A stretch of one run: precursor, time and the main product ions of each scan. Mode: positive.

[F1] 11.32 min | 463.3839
<peaks>
- 137.095(35)
- 149.095(126)
- 163.111(97)
- 165.090(999)
- 166.093(109)
- 175.111(65)
- 177.090(165)
- 187.112(27)
- 189.091(50)
- 189.127(37)
- 191.106(163)
- 201.127(42)
- 203.106(128)
- 203.142(49)
- 205.122(266)
- 206.125(32)
- 217.122(44)
- 219.138(95)
- 231.138(94)
- 233.153(32)
- 427.356(138)
- 428.359(41)
</peaks>

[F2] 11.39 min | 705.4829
<peaks>
- 109.100(56)
- 131.073(54)
- 184.073(98)
- 204.065(54)
- 275.161(51)
- 335.254(121)
- 373.209(49)
- 393.177(52)
- 394.322(76)
- 440.991(53)
- 596.471(49)
- 647.472(63)
- 705.477(999)
</peaks>

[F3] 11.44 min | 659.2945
<peaks>
- 189.004(24)
- 292.298(29)
- 303.109(27)
- 313.192(27)
- 335.260(58)
- 339.280(25)
- 340.304(34)
- 347.298(24)
- 349.179(25)
- 371.240(23)
- 404.194(26)
- 603.446(26)
- 659.289(999)
</peaks>

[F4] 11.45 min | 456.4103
<peaks>
- 85.028(167)
- 95.087(110)
- 121.100(141)
- 144.104(157)
- 146.058(56)
- 159.084(51)
- 159.122(57)
- 162.007(51)
- 164.079(94)
- 165.092(999)
- 173.099(116)
- 177.093(64)
- 188.074(114)
- 188.949(57)
- 189.064(58)
- 201.995(64)
- 203.025(56)
- 205.123(131)
- 329.073(68)
- 397.328(139)
- 442.196(63)
- 456.409(438)
</peaks>

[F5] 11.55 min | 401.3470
<peaks>
- 97.101(14)
- 109.062(57)
- 111.115(11)
- 115.960(21)
- 116.969(15)
- 118.968(11)
- 133.974(24)
- 135.074(12)
- 136.050(11)
- 137.059(999)
- 138.064(66)
- 149.094(47)
- 151.077(28)
- 163.075(112)
- 164.078(14)
- 177.091(274)
- 178.095(30)
- 191.106(120)
- 192.109(32)
- 337.207(12)
- 373.974(12)
- 375.956(18)
</peaks>

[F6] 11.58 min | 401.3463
<peaks>
- 109.064(46)
- 121.064(25)
- 137.059(999)
- 138.062(79)
- 149.096(28)
- 151.075(42)
- 163.075(122)
- 164.079(11)
- 177.091(327)
- 178.093(32)
- 191.105(121)
- 192.109(14)
</peaks>

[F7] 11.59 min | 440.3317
<peaks>
- 113.000(9)
- 158.033(227)
- 159.039(23)
- 160.049(22)
- 161.049(8)
- 165.088(11)
- 176.044(17)
- 176.982(9)
- 177.090(6)
- 199.071(40)
- 200.079(11)
- 305.279(137)
- 306.284(30)
- 437.191(6)
- 438.189(10)
- 440.325(999)
</peaks>

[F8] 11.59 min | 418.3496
<peaks>
- 109.100(38)
- 124.050(24)
- 136.051(280)
- 137.059(799)
- 138.066(338)
- 139.070(32)
- 149.059(52)
- 149.096(27)
- 150.067(158)
- 151.074(40)
- 161.060(47)
- 163.075(66)
- 175.074(99)
- 177.090(999)
- 178.094(118)
- 189.090(37)
- 191.107(109)
- 192.113(58)
- 217.120(33)
- 400.333(934)
- 401.336(261)
- 402.342(30)
</peaks>

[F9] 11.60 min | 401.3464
<peaks>
- 109.064(50)
- 121.064(21)
- 137.059(999)
- 138.062(74)
- 149.096(23)
- 151.074(36)
- 163.075(118)
- 164.079(10)
- 177.090(304)
- 178.094(32)
- 191.106(112)
- 192.110(14)
</peaks>

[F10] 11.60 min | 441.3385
<peaks>
- 105.070(23)
- 135.115(18)
- 137.057(18)
- 158.033(999)
- 159.037(130)
- 160.046(76)
- 161.050(19)
- 165.092(66)
- 176.044(34)
- 188.152(18)
- 189.160(24)
- 199.075(75)
- 200.078(28)
- 213.086(21)
- 241.115(27)
- 303.264(36)
- 304.271(23)
- 305.281(498)
- 306.283(133)
- 307.286(21)
- 422.311(31)
</peaks>

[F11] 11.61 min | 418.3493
<peaks>
- 109.064(27)
- 109.101(35)
- 136.051(257)
- 137.058(840)
- 138.066(340)
- 139.069(36)
- 149.058(41)
- 149.095(36)
- 150.066(134)
- 151.072(35)
- 161.059(50)
- 163.075(92)
- 175.075(80)
- 177.090(999)
- 178.094(128)
- 189.091(31)
- 191.107(99)
- 192.112(51)
- 217.123(39)
- 400.334(889)
- 401.337(239)
- 402.339(28)
</peaks>

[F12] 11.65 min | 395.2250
<peaks>
- 116.972(266)
- 130.998(218)
- 134.997(128)
- 143.000(243)
- 145.016(150)
- 148.962(187)
- 150.957(183)
- 153.020(137)
- 157.016(141)
- 158.991(178)
- 167.038(221)
- 173.012(250)
- 174.991(779)
- 176.982(334)
- 177.002(217)
- 181.053(159)
- 185.012(284)
- 189.005(999)
- 191.001(167)
- 195.068(144)
- 203.024(137)
- 253.196(155)
</peaks>

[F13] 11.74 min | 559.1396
<peaks>
- 143.089(40)
- 173.090(35)
- 187.149(45)
- 208.034(41)
- 215.176(38)
- 223.065(56)
- 225.043(51)
- 226.050(38)
- 227.039(66)
- 267.073(39)
- 268.984(34)
- 285.009(42)
- 292.169(34)
- 301.064(46)
- 337.240(34)
- 355.078(46)
- 357.061(38)
- 358.075(36)
- 368.214(38)
- 489.253(43)
- 559.132(999)
</peaks>

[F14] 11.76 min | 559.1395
<peaks>
- 197.080(10)
- 223.064(31)
- 224.060(22)
- 225.012(12)
- 225.043(92)
- 226.055(14)
- 227.042(35)
- 228.034(10)
- 285.011(12)
- 286.012(19)
- 287.011(28)
- 289.009(14)
- 299.060(32)
- 300.063(15)
- 301.060(50)
- 302.062(26)
- 303.071(12)
- 356.070(14)
- 357.067(48)
- 358.066(28)
- 373.091(10)
- 559.132(999)
</peaks>

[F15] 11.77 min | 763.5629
<peaks>
- 153.086(33)
- 184.073(621)
- 185.074(140)
- 186.077(110)
- 199.140(33)
- 201.162(38)
- 215.177(75)
- 229.190(35)
- 245.154(50)
- 255.172(35)
- 309.258(441)
- 310.263(121)
- 337.252(313)
- 338.254(95)
- 355.264(999)
- 356.199(35)
- 356.266(309)
- 357.278(90)
- 358.279(39)
- 373.277(395)
- 374.276(93)
- 391.281(94)
</peaks>

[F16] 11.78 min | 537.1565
<peaks>
- 167.055(167)
- 223.065(562)
- 224.063(142)
- 225.041(610)
- 226.043(131)
- 227.020(76)
- 256.267(111)
- 266.997(108)
- 281.050(113)
- 285.010(791)
- 286.009(286)
- 286.997(99)
- 299.063(652)
- 300.063(189)
- 301.059(75)
- 303.024(185)
- 355.070(871)
- 356.067(186)
- 357.070(94)
- 371.100(80)
- 535.210(120)
- 535.270(999)
</peaks>

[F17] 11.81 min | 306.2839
<peaks>
- 93.066(340)
- 98.058(999)
- 120.082(323)
- 142.997(323)
- 148.970(264)
- 150.092(350)
- 152.104(275)
- 155.977(271)
- 204.880(312)
- 210.921(354)
- 235.208(268)
- 286.859(281)
</peaks>

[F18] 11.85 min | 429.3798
<peaks>
- 95.083(31)
- 120.081(169)
- 121.098(47)
- 124.123(25)
- 131.047(24)
- 137.091(29)
- 145.102(28)
- 149.096(999)
- 150.100(164)
- 151.070(40)
- 163.112(42)
- 165.091(287)
- 166.101(29)
- 171.017(29)
- 175.074(35)
- 177.089(60)
- 177.166(36)
- 189.116(25)
- 191.105(103)
- 192.114(28)
- 205.128(62)
- 217.124(27)
</peaks>

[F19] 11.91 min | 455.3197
<peaks>
- 85.012(19)
- 105.062(14)
- 109.065(13)
- 109.099(17)
- 135.117(23)
- 149.131(12)
- 163.079(12)
- 165.092(43)
- 173.020(999)
- 173.133(13)
- 174.022(51)
- 175.033(32)
- 187.149(14)
- 191.028(21)
- 203.100(13)
- 227.199(20)
- 247.174(14)
- 256.259(21)
- 305.281(16)
- 442.307(14)
- 453.313(13)
- 455.318(136)
</peaks>

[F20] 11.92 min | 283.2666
<peaks>
- 81.069(114)
- 91.052(138)
- 93.069(605)
- 95.085(847)
- 97.063(430)
- 97.100(307)
- 102.089(142)
- 107.084(999)
- 108.089(116)
- 109.100(608)
- 111.077(239)
- 111.119(142)
- 116.105(101)
- 121.100(688)
- 123.114(101)
- 125.095(200)
- 135.115(453)
- 149.132(568)
- 153.127(187)
- 163.147(190)
- 177.163(124)
- 181.158(115)
</peaks>

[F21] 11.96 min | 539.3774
<peaks>
- 142.022(21)
- 239.031(19)
- 256.263(58)
- 282.280(22)
- 283.260(24)
- 284.282(26)
- 286.013(19)
- 299.057(28)
- 311.290(38)
- 316.206(17)
- 391.326(23)
- 395.162(17)
- 395.255(999)
- 396.259(278)
- 397.263(41)
- 399.180(18)
- 400.180(29)
- 536.218(19)
- 536.276(64)
- 537.292(35)
- 537.351(20)
- 537.412(35)
</peaks>

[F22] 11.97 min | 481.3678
<peaks>
- 85.026(77)
- 129.989(30)
- 153.995(39)
- 155.986(34)
- 157.988(33)
- 165.093(55)
- 180.026(33)
- 187.076(29)
- 193.990(30)
- 202.056(44)
- 205.126(32)
- 209.885(29)
- 211.873(31)
- 224.912(30)
- 229.878(30)
- 254.921(31)
- 303.956(29)
- 319.259(66)
- 324.953(34)
- 339.232(29)
- 479.344(47)
- 481.366(999)
</peaks>

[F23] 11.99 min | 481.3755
<peaks>
- 97.050(545)
- 121.102(492)
- 152.106(449)
- 153.094(687)
- 153.989(756)
- 158.868(412)
- 165.090(603)
- 184.183(439)
- 194.039(418)
- 207.070(999)
- 211.109(460)
- 211.875(608)
- 228.894(502)
- 244.888(423)
- 274.927(534)
- 311.953(449)
- 339.215(444)
- 340.246(471)
- 365.812(455)
- 410.978(476)
- 429.367(455)
- 441.331(471)
</peaks>

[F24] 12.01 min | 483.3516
<peaks>
- 82.947(50)
- 116.063(55)
- 121.102(52)
- 123.117(56)
- 135.114(64)
- 167.143(71)
- 191.105(59)
- 209.080(53)
- 224.036(55)
- 227.104(53)
- 270.149(47)
- 453.225(49)
- 481.329(191)
- 481.368(999)
</peaks>

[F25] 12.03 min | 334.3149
<peaks>
- 81.070(518)
- 83.083(235)
- 93.070(334)
- 95.048(315)
- 95.088(168)
- 105.069(313)
- 107.043(192)
- 107.085(290)
- 110.105(304)
- 121.101(262)
- 128.107(295)
- 137.129(165)
- 151.111(999)
- 152.109(204)
- 154.122(358)
- 167.134(261)
- 168.137(301)
- 180.139(273)
- 196.168(214)
- 238.220(249)
- 261.218(216)
- 278.249(406)
</peaks>

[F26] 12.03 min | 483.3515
<peaks>
- 85.031(90)
- 109.100(147)
- 223.032(89)
- 228.113(86)
- 231.900(122)
- 237.109(92)
- 255.233(98)
- 279.244(97)
- 332.951(107)
- 339.217(92)
- 351.165(100)
- 481.283(120)
- 481.365(999)
</peaks>

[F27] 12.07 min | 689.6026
<peaks>
- 95.084(79)
- 119.074(50)
- 165.165(64)
- 221.061(57)
- 261.220(50)
- 263.237(63)
- 286.031(110)
- 318.052(82)
- 328.263(314)
- 329.260(78)
- 346.083(51)
- 355.262(79)
- 356.292(999)
- 357.251(56)
- 357.292(222)
- 358.298(97)
- 414.131(115)
- 484.208(52)
- 574.489(53)
- 575.445(74)
- 575.509(144)
- 576.508(54)
</peaks>

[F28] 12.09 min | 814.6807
<peaks>
- 184.074(158)
- 240.171(28)
- 242.124(31)
- 401.333(32)
- 458.355(33)
- 481.285(35)
- 481.366(999)
- 482.369(399)
- 483.360(75)
- 485.360(44)
- 486.352(30)
- 516.111(32)
- 811.560(33)
</peaks>

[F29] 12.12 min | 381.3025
<peaks>
- 130.998(234)
- 140.983(169)
- 143.000(153)
- 149.010(180)
- 151.006(194)
- 153.019(274)
- 155.016(186)
- 157.017(243)
- 161.008(180)
- 167.036(192)
- 174.989(792)
- 176.986(242)
- 181.052(292)
- 185.011(566)
- 189.006(999)
- 191.002(384)
- 195.067(154)
- 199.030(548)
- 201.022(171)
- 203.022(274)
- 205.013(177)
- 213.041(165)
</peaks>

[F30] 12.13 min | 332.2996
<peaks>
- 81.069(304)
- 95.086(438)
- 107.086(501)
- 110.059(326)
- 121.061(360)
- 123.112(310)
- 124.077(363)
- 124.112(398)
- 135.114(354)
- 136.072(329)
- 145.101(463)
- 152.104(999)
- 154.122(388)
- 166.122(648)
- 167.133(407)
- 168.142(379)
- 180.134(529)
- 208.163(275)
- 236.858(275)
- 236.882(542)
- 258.863(344)
- 304.303(466)
</peaks>

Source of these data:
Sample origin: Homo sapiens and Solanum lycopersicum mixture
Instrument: maXis
Study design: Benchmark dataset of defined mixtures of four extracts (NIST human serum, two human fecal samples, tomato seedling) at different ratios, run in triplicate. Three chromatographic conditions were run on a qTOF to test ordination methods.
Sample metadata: extract: 70/30 methanol/water, SPE Oasis HLB; serum percent: 0; material: mixture of human serum (NIST SRM 1950), human fecal extracts and tomato seedling extract
Project: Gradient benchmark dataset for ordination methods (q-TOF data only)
